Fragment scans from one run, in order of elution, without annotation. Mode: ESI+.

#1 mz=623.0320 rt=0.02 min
above 50% of base peak: 540.0059	623.0313
15-50%: 393.9733	413.9768	415.9685	455.9872	475.9965	477.9845	558.0165
below 15%: 541.0112

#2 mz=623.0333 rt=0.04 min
above 50% of base peak: 540.0067	623.0338
15-50%: 393.9698	415.9716	455.9875	475.9920	477.9874	541.0098	558.0174
below 15%: 413.9729

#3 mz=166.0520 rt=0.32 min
above 50% of base peak: 103.0521	120.0791
15-50%: 121.0838
below 15%: 102.0517	104.0581	119.0509	119.0726	120.0239	121.0478	122.0606

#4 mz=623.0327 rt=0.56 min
above 50% of base peak: 540.0067	623.0313
15-50%: 393.9703	455.9841	475.9953	477.9907	558.0186
below 15%: 331.9521	413.9766	415.9732

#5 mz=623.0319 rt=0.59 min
above 50% of base peak: 540.0077	623.0325
15-50%: 393.9719	413.9798	415.9727	455.9880	475.9903	477.9893	558.0186
below 15%: 331.9499

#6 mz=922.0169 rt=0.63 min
above 50% of base peak: 922.0089
below 15%: 303.1743	511.9133	789.9708	796.1302

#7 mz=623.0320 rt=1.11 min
above 50% of base peak: 540.0073	623.0320
15-50%: 393.9703	413.9776	455.9878	475.9930	477.9905	558.0159
below 15%: 415.9728	541.0061

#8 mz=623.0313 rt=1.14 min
above 50% of base peak: 540.0056	623.0333
15-50%: 393.9707	455.9870	475.9905	477.9882	558.0163
below 15%: 331.9541	415.9720	541.0092

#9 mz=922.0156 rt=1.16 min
above 50% of base peak: 922.0232
below 15%: 301.1494	426.0719	556.7444	644.0129

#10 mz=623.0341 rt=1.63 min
above 50% of base peak: 540.0074	623.0340
15-50%: 393.9679	415.9714	455.9897	475.9931	477.9896	558.0200
below 15%: 331.9499	413.9766

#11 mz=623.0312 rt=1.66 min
above 50% of base peak: 540.0063	623.0321
15-50%: 393.9707	455.9876	475.9922	477.9872	558.0172
below 15%: 331.9524	415.9705	541.0146

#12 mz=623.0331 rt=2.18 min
above 50% of base peak: 540.0057	623.0298
15-50%: 393.9682	455.9889	475.9897	477.9866	558.0159
below 15%: 331.9529	413.9783	415.9725

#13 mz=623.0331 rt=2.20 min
above 50% of base peak: 540.0043	623.0316
15-50%: 393.9706	413.9763	415.9730	455.9882	475.9907	477.9900	558.0146
below 15%: 331.9536

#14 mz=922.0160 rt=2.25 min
above 50% of base peak: 922.0231
below 15%: 743.5522	789.9379	789.9942

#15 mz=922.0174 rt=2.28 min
above 50% of base peak: 922.0212
below 15%: 164.9143	301.1414	303.0523	353.0360	478.9032	592.8253	699.2810

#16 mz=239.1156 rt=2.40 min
above 50% of base peak: 239.1178
15-50%: 194.0978	211.1181
below 15%: 130.0620	168.0783	181.0837	184.0696	193.0924	210.0846	212.1232

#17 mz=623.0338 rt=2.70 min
above 50% of base peak: 540.0062	623.0325
15-50%: 393.9712	415.9757	455.9862	475.9948	477.9897	558.0164
below 15%: 331.9524	413.9802

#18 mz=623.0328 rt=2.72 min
above 50% of base peak: 540.0064	623.0328
15-50%: 393.9706	413.9771	415.9738	455.9876	475.9935	477.9897	558.0222
below 15%: 331.9501

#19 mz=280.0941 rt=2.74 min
above 50% of base peak: 156.0109	204.0410
15-50%: 108.0472	124.0816	167.0760	186.0304	205.0336	213.1114
below 15%: 120.0766	149.0189

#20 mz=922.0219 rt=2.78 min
above 50% of base peak: 301.0727	789.9943
15-50%: 169.9522	195.1058	299.1290	302.0880	309.1501	477.7130	540.2081

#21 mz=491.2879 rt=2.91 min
above 50% of base peak: 136.0746	185.1621	213.1567
15-50%: 116.0661	279.1324
below 15%: 116.0426	119.0492	186.1645	214.1583	235.1464

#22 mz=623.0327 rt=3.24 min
above 50% of base peak: 540.0059	623.0316
15-50%: 393.9702	415.9724	455.9853	475.9908	477.9874	558.0201
below 15%: 413.9731	541.0133

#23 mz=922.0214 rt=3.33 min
above 50% of base peak: 922.0174
below 15%: 158.9500	251.9085	302.9503	337.0519	367.2164	542.2357	729.3066	789.9971	790.9808

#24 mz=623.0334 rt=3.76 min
above 50% of base peak: 540.0050	623.0331
15-50%: 393.9680	413.9727	455.9877	475.9902	477.9879	558.0151
below 15%: 331.9521	415.9744

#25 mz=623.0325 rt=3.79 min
above 50% of base peak: 540.0057	623.0320
15-50%: 393.9685	413.9759	455.9831	475.9916	477.9886	558.0162
below 15%: 331.9524	415.9736

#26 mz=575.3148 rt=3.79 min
above 50% of base peak: 575.3121
15-50%: 450.2976
below 15%: 203.1221	220.1736	228.1021	246.1238	302.1417	451.2988	488.2650	554.2173

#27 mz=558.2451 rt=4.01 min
above 50% of base peak: 558.2447
below 15%: 147.9987	460.2121	522.1896	522.2289	540.2363	552.2283	553.2421	555.2375	556.2554

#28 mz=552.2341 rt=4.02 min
above 50% of base peak: 552.2276
15-50%: 148.0030	411.2488	534.2202
below 15%: 393.2406	412.2589	500.2500	518.2546	536.2585	537.2731

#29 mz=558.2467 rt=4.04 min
above 50% of base peak: 558.2495
below 15%: 126.0215	148.0042	199.1485	364.1230	462.2635	463.2226	519.2484	556.2379	556.2849

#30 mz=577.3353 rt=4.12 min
above 50% of base peak: 577.3363
15-50%: 452.3102
below 15%: 148.0012	217.1588	346.1169	393.2450	452.2710	462.2753	531.3217	574.2762

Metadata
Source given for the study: animalia
Acquired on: maXis
Preparation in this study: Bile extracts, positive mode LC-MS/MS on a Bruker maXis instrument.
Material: bile
Method: positive mode LC-MS/MS, maXis
Title: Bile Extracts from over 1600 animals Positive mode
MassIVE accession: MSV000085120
